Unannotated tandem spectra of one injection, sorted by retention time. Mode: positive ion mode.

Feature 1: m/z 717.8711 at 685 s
"117.0962","84"
"175.1374","67"
"373.2423","58"
"389.2530","65"
"402.2619","74"
"409.2705","76"
"431.2831","100"
"433.2804","73"
"438.2900","91"
"447.2943","90"
"460.3027","88"
"467.3107","83"
"489.3253","82"
"491.3205","72"
"496.3321","63"
"505.3359","77"
"518.3469","68"
"563.3799","61"
"607.4036","62"
"621.4194","80"
"665.4446","68"
"679.4602","76"

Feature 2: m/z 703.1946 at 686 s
"117.0961","70"
"175.1378","45"
"233.1781","37"
"380.2500","67"
"389.2542","88"
"409.2701","93"
"409.7717","39"
"438.2907","84"
"438.7924","45"
"447.2953","100"
"467.3117","96"
"467.8159","51"
"496.3325","75"
"496.8345","44"
"505.3373","89"
"525.3542","70"
"554.3755","41"
"563.3763","68"
"621.4191","73"
"679.4615","86"
"680.4661","36"
"701.4820","47"

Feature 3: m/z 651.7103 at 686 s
"117.0943","74"
"381.2396","51"
"389.2489","54"
"410.2578","60"
"417.2723","48"
"454.2832","48"
"461.2955","48"
"475.3066","70"
"482.3192","57"
"490.3264","49"
"496.3308","100"
"504.3254","69"
"511.3394","56"
"511.8410","49"
"519.3349","49"
"540.3593","69"
"606.3976","48"
"621.4167","67"
"637.4128","61"
"648.4322","77"
"649.1870","59"
"649.4433","76"

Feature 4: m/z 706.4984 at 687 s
"117.0962","58"
"175.1376","48"
"351.2283","30"
"380.2496","63"
"389.2542","73"
"409.2715","86"
"409.7733","31"
"438.2912","91"
"438.7945","50"
"447.2963","97"
"467.3120","100"
"467.8148","39"
"496.3337","85"
"496.8354","43"
"505.3370","71"
"525.3537","66"
"525.8551","30"
"554.3754","48"
"563.3787","66"
"621.4207","77"
"679.4615","81"
"680.4638","35"

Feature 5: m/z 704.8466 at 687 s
"117.0961","60"
"175.1372","51"
"186.1282","38"
"380.2486","54"
"389.2537","67"
"409.2710","66"
"438.2914","76"
"438.7940","40"
"447.2952","100"
"467.3125","80"
"467.8142","39"
"496.3329","72"
"496.8352","37"
"505.3374","77"
"525.3545","54"
"554.3755","38"
"563.3783","74"
"621.4197","79"
"622.4236","31"
"679.4626","87"
"680.4641","34"
"703.2294","38"

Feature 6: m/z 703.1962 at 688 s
"117.0959","51"
"175.1373","53"
"186.1284","35"
"233.1783","34"
"351.2279","38"
"380.2492","60"
"389.2539","80"
"409.2710","98"
"409.7716","39"
"438.2916","91"
"438.7917","49"
"447.2952","100"
"467.3120","93"
"467.8156","44"
"496.3324","85"
"496.8344","41"
"505.3368","75"
"525.3541","70"
"554.3739","40"
"563.3782","71"
"621.4202","87"
"679.4610","87"

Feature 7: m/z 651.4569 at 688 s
"115.0778","37"
"117.0973","41"
"157.1251","37"
"175.1370","63"
"186.1287","43"
"432.2734","41"
"439.2794","47"
"446.2852","47"
"453.2930","41"
"467.3135","45"
"482.3225","58"
"496.3312","78"
"511.3383","50"
"512.3313","37"
"540.3614","45"
"554.3701","42"
"563.3689","41"
"577.3768","48"
"591.3925","38"
"599.4028","39"
"648.4438","92"
"649.4229","100"

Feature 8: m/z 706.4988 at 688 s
"117.0959","56"
"175.1372","43"
"186.1290","36"
"351.2287","38"
"380.2495","59"
"389.2532","70"
"409.2697","82"
"409.7708","40"
"438.2909","95"
"438.7924","46"
"447.2950","93"
"467.3120","100"
"467.8147","43"
"496.3324","84"
"496.8348","44"
"505.3374","80"
"525.3536","57"
"525.8539","34"
"554.3760","45"
"563.3782","69"
"621.4200","79"
"679.4606","99"

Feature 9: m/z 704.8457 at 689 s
"117.0960","66"
"175.1375","54"
"186.1286","34"
"233.1782","34"
"380.2490","60"
"389.2539","81"
"409.2701","80"
"438.2914","90"
"438.7908","46"
"447.2953","100"
"467.3109","89"
"467.8139","47"
"496.3333","79"
"496.8336","38"
"505.3358","90"
"525.3541","59"
"554.3751","38"
"563.3787","83"
"621.4206","90"
"679.4617","94"
"680.4651","36"
"703.2272","31"

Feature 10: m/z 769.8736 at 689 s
"99.0857","67"
"117.0954","77"
"175.1374","60"
"409.2692","63"
"417.2646","78"
"438.2926","72"
"446.2904","83"
"446.7887","60"
"447.2942","75"
"467.3128","71"
"475.3074","82"
"504.3307","89"
"505.3366","72"
"533.3500","65"
"621.4191","63"
"679.4645","80"
"706.4896","70"
"720.8275","95"
"721.1599","100"
"721.4993","67"
"737.5026","73"
"753.4975","67"

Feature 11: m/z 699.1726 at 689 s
"99.0855","30"
"115.0811","33"
"117.0958","65"
"157.1075","27"
"157.1266","27"
"175.1378","72"
"186.1287","28"
"233.1785","31"
"351.2266","28"
"380.2494","52"
"389.2546","78"
"409.2693","77"
"438.2905","72"
"447.2952","100"
"467.3123","62"
"496.3328","57"
"505.3366","94"
"525.3521","40"
"554.3754","35"
"563.3765","69"
"621.4194","72"
"679.4609","81"

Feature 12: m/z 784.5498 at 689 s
"117.0963","82"
"157.1269","73"
"175.1368","80"
"389.2562","60"
"409.2680","93"
"410.2596","62"
"438.2906","100"
"439.2809","91"
"447.2918","72"
"449.2718","60"
"467.3104","79"
"468.3036","92"
"496.3360","80"
"497.3243","91"
"505.3369","59"
"526.3439","100"
"555.3718","74"
"563.3794","61"
"621.4193","67"
"679.4571","61"
"706.4896","64"
"737.5018","69"

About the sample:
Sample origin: Mus musculus
Mass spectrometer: impact
Run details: infection phase: post; time: day 64 post-infection; latitude and longitude as deposited: 32.84 N, 117.26 W; method: LC-MS C18 positive ESI, maXis Impact; extract: 50% methanol; treatment: uninfected control; health: healthy; material: feces
MassIVE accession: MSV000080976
